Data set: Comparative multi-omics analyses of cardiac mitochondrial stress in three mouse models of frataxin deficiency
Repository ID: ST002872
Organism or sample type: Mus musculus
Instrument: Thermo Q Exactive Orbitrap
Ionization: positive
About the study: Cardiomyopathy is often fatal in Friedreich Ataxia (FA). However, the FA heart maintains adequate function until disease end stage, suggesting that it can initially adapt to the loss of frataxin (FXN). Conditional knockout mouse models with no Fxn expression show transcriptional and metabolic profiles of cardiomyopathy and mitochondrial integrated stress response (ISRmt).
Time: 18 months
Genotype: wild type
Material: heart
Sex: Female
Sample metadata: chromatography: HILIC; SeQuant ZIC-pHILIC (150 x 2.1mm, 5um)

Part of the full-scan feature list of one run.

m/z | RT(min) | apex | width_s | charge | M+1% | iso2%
180.079 | 7.76 | 3.8e4 | 10 | - | - | -
138.091 | 7.78 | 1.9e5 | 26 | - | - | -
509.161 | 7.78 | 1.9e5 | 9 | 1 | 21 | -
158.081 | 7.78 | 1.8e5 | 16 | - | - | -
118.065 | 7.78 | 1.1e5 | 19 | - | - | -
159.092 | 7.78 | 9.6e4 | 18 | - | - | -
150.051 | 7.78 | 6.5e4 | 8 | - | - | -
287.087 | 7.78 | 5.9e4 | 18 | - | - | -
686.201 | 7.78 | 4.0e4 | 80 | - | - | -
172.119 | 7.78 | 3.8e4 | 55 | - | - | -
245.090 | 7.78 | 3.7e4 | 8 | - | - | -
424.064 | 7.78 | 3.7e4 | 14 | - | - | -
164.082 | 7.78 | 3.6e4 | 44 | - | - | -
302.146 | 7.80 | 4.6e5 | 13 | 1 | 11 | -
146.060 | 7.80 | 2.7e5 | 16 | - | - | -
282.049 | 7.80 | 2.0e5 | 10 | - | - | -
392.095 | 7.80 | 9.1e4 | 11 | - | - | -
367.144 | 7.80 | 8.4e4 | 10 | - | - | -
170.060 | 7.80 | 7.6e4 | 14 | - | - | -
228.227 | 7.80 | 4.2e4 | 47 | - | - | -
431.091 | 7.80 | 3.8e4 | 5 | - | - | -
160.076 | 7.80 | 3.7e4 | 27 | - | - | -
289.053 | 7.82 | 2.2e5 | 14 | - | - | -
144.081 | 7.82 | 1.7e5 | 15 | - | - | -
194.022 | 7.82 | 1.2e5 | 13 | - | - | -
274.090 | 7.82 | 8.8e4 | 14 | - | - | -
223.996 | 7.82 | 6.2e4 | 16 | - | - | -
300.033 | 7.82 | 5.5e4 | 16 | - | - | -
270.008 | 7.82 | 5.2e4 | 11 | - | - | -
359.038 | 7.82 | 4.8e4 | 11 | - | - | -
314.009 | 7.82 | 4.8e4 | 13 | - | - | -
151.056 | 7.82 | 4.5e4 | 11 | - | - | -
322.081 | 7.82 | 4.5e4 | 15 | - | - | -
273.076 | 7.82 | 4.5e4 | 13 | - | - | -
221.122 | 7.82 | 4.1e4 | 11 | - | - | -
414.077 | 7.82 | 4.0e4 | 11 | - | - | -
236.149 | 7.82 | 3.8e4 | 9 | - | - | -
224.113 | 7.85 | 4.1e5 | 18 | 1 | 10 | -
104.053 | 7.85 | 3.1e5 | 11 | - | - | -
232.049 | 7.85 | 1.8e5 | 14 | - | - | -
